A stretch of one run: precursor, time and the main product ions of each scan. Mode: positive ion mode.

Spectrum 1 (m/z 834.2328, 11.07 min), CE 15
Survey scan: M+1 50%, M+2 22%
strong (>30%): 147.067 221.084 281.045 281.052 282.050 283.048 355.064 355.070 356.070 357.065

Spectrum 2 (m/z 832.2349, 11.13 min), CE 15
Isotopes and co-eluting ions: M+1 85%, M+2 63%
strong (>30%): 221.084 267.000 281.050 341.018 355.068 356.067 400.983
medium (5-30%): 147.065 207.032 282.051

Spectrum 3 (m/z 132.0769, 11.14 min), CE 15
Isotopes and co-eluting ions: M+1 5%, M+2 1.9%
strong (>30%): 106.783

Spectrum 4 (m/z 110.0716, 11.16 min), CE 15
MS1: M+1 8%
strong (>30%): 100.887 102.108 106.060 107.961 108.041 110.069

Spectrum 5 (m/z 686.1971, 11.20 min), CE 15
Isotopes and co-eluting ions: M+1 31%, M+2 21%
strong (>30%): 207.034 266.998 282.048 341.017 342.017 343.014 355.068 429.088 431.091
medium (5-30%): 430.091

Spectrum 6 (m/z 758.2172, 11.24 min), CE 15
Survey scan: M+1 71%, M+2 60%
strong (>30%): 281.050 282.050 341.016
medium (5-30%): 147.066 221.084 326.966 342.016 355.068 415.036 503.106

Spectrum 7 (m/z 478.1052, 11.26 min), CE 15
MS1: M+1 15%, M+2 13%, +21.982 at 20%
strong (>30%): 380.128
medium (5-30%): 142.086 147.023 157.112 184.099 259.112 293.093 359.095 381.134 382.126

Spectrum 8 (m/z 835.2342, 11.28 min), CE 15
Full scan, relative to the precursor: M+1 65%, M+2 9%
strong (>30%): 221.084 222.083 281.048 355.071 357.067 358.069
medium (5-30%): 267.002 283.047 356.062 835.238

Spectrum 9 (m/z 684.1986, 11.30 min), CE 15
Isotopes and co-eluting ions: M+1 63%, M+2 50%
strong (>30%): 221.084 266.998 341.016 342.015 355.066 429.086
medium (5-30%): 147.066 207.030 281.051 343.013

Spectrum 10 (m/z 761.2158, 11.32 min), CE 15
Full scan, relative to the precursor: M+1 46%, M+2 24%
strong (>30%): 147.067 207.031 221.083 223.083 281.049 282.052 283.049 341.016 342.017 343.018

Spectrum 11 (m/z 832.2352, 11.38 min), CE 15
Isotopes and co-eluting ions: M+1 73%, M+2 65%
strong (>30%): 221.085 266.999 281.050 341.017 355.068 356.069
medium (5-30%): 147.066 207.031 282.049 832.239

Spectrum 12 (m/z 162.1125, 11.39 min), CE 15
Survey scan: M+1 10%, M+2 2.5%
strong (>30%): 103.038 104.044 118.065 118.085 121.043 122.980 128.062 162.115
medium (5-30%): 121.011 121.081

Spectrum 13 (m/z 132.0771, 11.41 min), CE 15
strong (>30%): 108.069 118.049

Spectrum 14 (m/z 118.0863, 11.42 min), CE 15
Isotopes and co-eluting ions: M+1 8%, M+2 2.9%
strong (>30%): 102.090

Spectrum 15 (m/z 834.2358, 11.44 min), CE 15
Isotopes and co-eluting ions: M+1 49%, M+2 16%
strong (>30%): 221.084 222.084 266.998 281.050 282.051 355.069 356.070 357.068
medium (5-30%): 147.066 207.030

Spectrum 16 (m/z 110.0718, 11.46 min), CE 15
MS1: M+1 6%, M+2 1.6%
strong (>30%): 105.951

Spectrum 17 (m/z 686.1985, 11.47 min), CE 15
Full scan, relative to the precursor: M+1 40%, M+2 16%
strong (>30%): 207.033 221.082 341.015 342.019 343.019 430.086 431.082
medium (5-30%): 147.068 355.066 429.089

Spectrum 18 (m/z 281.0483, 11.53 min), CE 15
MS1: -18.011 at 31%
strong (>30%): 198.920 216.931 250.967
medium (5-30%): 138.953 161.024 177.086 192.096 222.940 248.989 252.965

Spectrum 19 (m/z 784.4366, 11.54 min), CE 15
strong (>30%): 784.431 784.444
medium (5-30%): 125.073 147.077 184.071 195.076 323.136 357.250 605.647 725.488

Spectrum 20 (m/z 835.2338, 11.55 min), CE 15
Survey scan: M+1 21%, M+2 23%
strong (>30%): 147.065 221.084 281.048 355.067 356.069 357.067
medium (5-30%): 267.998 283.051 341.018 343.015

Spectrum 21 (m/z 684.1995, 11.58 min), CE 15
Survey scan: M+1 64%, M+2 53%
strong (>30%): 221.084 341.017
medium (5-30%): 147.065 207.030 281.050 342.018 343.013 355.069 429.085 429.092

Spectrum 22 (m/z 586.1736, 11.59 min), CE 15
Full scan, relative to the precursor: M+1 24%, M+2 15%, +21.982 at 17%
strong (>30%): 259.108 259.113 444.209 462.219 542.185
medium (5-30%): 127.032 185.097 332.156 586.166 586.179

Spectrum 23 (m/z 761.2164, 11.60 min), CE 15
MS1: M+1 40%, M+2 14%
strong (>30%): 147.065 221.086 281.052 282.050 283.049 343.014
medium (5-30%): 207.033 327.965 341.016 761.212

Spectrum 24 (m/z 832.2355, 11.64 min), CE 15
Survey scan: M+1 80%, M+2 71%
strong (>30%): 221.085 266.999 281.049 355.069 356.069
medium (5-30%): 207.033 268.000 341.015 357.068 832.236

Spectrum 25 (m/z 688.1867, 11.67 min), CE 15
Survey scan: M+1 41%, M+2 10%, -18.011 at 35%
strong (>30%): 259.112 444.207 462.219 626.181 627.189 644.195
medium (5-30%): 127.032 332.157 445.207 446.203

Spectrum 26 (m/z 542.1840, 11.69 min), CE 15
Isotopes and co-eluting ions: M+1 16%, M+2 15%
strong (>30%): 259.111 444.205 444.212 462.216 542.179
medium (5-30%): 184.090 185.098 422.057 463.228 478.317

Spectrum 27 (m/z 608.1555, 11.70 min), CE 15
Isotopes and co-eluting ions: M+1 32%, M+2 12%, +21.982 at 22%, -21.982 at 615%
strong (>30%): 147.069 221.085 266.997 281.053 326.967 355.067 379.066 423.111 505.090 608.162

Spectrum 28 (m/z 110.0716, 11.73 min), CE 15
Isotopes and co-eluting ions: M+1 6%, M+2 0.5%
strong (>30%): 102.129

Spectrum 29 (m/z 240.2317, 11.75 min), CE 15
strong (>30%): 109.103 115.054 129.105 138.951 159.096 174.180 178.099 178.966 191.001 201.116

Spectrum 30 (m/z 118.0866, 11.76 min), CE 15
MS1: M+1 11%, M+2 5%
strong (>30%): 117.638

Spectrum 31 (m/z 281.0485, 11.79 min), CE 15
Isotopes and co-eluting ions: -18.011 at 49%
strong (>30%): 198.917 216.926
medium (5-30%): 149.093 180.912 202.053 206.139 248.984 250.965 250.987 252.099

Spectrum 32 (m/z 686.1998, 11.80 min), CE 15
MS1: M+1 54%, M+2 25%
strong (>30%): 207.030 281.052 341.016 342.016 343.011 343.018 355.069 429.088 430.081 431.081

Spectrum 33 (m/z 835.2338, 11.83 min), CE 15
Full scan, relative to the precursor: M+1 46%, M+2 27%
strong (>30%): 147.064 207.032 221.084 266.997 281.050 283.050 343.014 355.069 356.066 357.071

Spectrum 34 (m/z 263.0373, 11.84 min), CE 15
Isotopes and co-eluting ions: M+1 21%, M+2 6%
strong (>30%): 123.044 136.076 156.961 160.086 163.094 164.044 179.001 207.183 220.166 249.168

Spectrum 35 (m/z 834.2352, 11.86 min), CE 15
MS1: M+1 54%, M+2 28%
strong (>30%): 221.086 266.999 281.053 282.050 283.047 355.069 356.069 357.065
medium (5-30%): 222.084 342.018

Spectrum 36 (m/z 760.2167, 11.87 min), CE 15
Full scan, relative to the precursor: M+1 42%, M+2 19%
strong (>30%): 147.066 281.050 282.053 283.044 341.019 342.018
medium (5-30%): 221.083 282.045 326.963 343.019

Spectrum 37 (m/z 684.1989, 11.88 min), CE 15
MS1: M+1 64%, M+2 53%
strong (>30%): 221.083 341.017 429.086
medium (5-30%): 147.066 207.031 266.997 281.050 342.018 355.070 430.090

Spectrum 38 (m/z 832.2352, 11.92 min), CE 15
strong (>30%): 221.084 281.051 355.068 356.068
medium (5-30%): 207.032 266.998 282.051 341.014 357.067 832.235

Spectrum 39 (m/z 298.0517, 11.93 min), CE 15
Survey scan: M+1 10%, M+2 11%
strong (>30%): 198.918 248.991 281.049
medium (5-30%): 139.064 177.035 197.111 197.141 224.129 248.986 265.023

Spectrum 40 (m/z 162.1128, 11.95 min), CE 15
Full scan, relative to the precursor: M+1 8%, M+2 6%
strong (>30%): 103.038 121.038 122.098 136.077 150.027 162.110
medium (5-30%): 102.089 120.047 120.104 122.980

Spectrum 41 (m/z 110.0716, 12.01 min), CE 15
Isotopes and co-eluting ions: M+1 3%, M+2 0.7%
strong (>30%): 110.072

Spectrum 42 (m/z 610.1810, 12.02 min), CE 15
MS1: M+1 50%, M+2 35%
strong (>30%): 266.997 281.049 355.070 356.075
medium (5-30%): 147.063 149.047 221.083 267.998 356.064 415.038

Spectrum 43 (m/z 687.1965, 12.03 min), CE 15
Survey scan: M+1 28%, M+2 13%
strong (>30%): 147.066 207.032 221.084 341.014 342.018 343.014 343.711 357.067 431.086 673.337

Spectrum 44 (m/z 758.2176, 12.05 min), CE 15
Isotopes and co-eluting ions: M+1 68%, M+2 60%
strong (>30%): 281.050 341.017
medium (5-30%): 147.067 207.032 221.085 282.050 342.019 355.067 415.035 429.086

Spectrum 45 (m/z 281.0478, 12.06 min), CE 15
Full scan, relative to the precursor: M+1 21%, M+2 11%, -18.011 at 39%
strong (>30%): 198.917
medium (5-30%): 111.044 122.085 178.963 192.985 200.916 201.044 216.931 222.955 265.016

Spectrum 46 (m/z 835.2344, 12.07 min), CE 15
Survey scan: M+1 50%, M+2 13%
strong (>30%): 147.065 207.030 221.084 266.996 281.048 283.052 355.066 356.069 357.067 402.983

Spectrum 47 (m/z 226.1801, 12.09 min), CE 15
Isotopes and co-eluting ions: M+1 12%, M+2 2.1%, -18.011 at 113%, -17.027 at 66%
strong (>30%): 137.083 139.090 152.108 156.963 180.138 180.794 184.076 192.101 209.036 209.151

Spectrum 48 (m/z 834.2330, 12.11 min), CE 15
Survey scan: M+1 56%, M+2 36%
strong (>30%): 207.032 221.084 267.998 281.050 282.050 341.014 343.017 355.068 356.071 357.069

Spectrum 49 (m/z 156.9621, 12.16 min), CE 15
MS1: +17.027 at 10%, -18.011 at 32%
strong (>30%): 110.071
medium (5-30%): 117.071 139.034

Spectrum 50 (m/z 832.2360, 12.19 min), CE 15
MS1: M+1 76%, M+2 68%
strong (>30%): 221.084 266.998 281.051 355.070 356.069
medium (5-30%): 147.066 282.051 283.050 341.020 357.067

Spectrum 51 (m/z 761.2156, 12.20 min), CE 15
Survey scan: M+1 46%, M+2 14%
strong (>30%): 207.033 281.052 282.052 283.049 343.015
medium (5-30%): 147.066 221.085 223.082 281.045 342.017

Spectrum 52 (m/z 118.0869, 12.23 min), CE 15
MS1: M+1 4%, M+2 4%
strong (>30%): 118.088

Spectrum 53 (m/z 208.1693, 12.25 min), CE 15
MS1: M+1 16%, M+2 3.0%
strong (>30%): 178.123 192.137 193.145 208.168
medium (5-30%): 119.922 122.959 162.091 176.108 177.117 193.150

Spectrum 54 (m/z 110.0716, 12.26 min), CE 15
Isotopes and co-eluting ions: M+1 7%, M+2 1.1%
strong (>30%): 107.381

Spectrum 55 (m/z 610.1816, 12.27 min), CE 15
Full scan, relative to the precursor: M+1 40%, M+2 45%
strong (>30%): 221.083 267.000 281.049 281.054 355.067 356.068
medium (5-30%): 147.067 149.044 268.002 282.051

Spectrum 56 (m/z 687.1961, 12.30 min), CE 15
strong (>30%): 222.083 268.994 341.016 342.019 343.009 343.020 344.015 356.066 430.087 687.205

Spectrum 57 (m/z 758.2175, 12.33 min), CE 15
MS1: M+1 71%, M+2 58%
strong (>30%): 281.050 282.051 341.016
medium (5-30%): 147.066 207.032 221.084 266.998 326.965 355.070 415.035

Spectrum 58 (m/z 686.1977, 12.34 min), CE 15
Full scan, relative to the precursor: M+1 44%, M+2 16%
strong (>30%): 147.067 207.032 221.085 341.019 342.016 343.012 343.021 429.089 431.080 431.088

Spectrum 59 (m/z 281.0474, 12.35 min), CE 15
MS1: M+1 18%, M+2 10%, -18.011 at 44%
strong (>30%): 198.918 248.987
medium (5-30%): 136.113 138.950 182.920 201.044 209.114 217.930 220.178 266.998

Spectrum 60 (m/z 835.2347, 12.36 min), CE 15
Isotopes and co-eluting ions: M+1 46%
strong (>30%): 221.085 281.048 281.054 282.052 341.017 343.013 355.068 356.067 356.078 357.072

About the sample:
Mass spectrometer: Waters SYNAPT G2-S
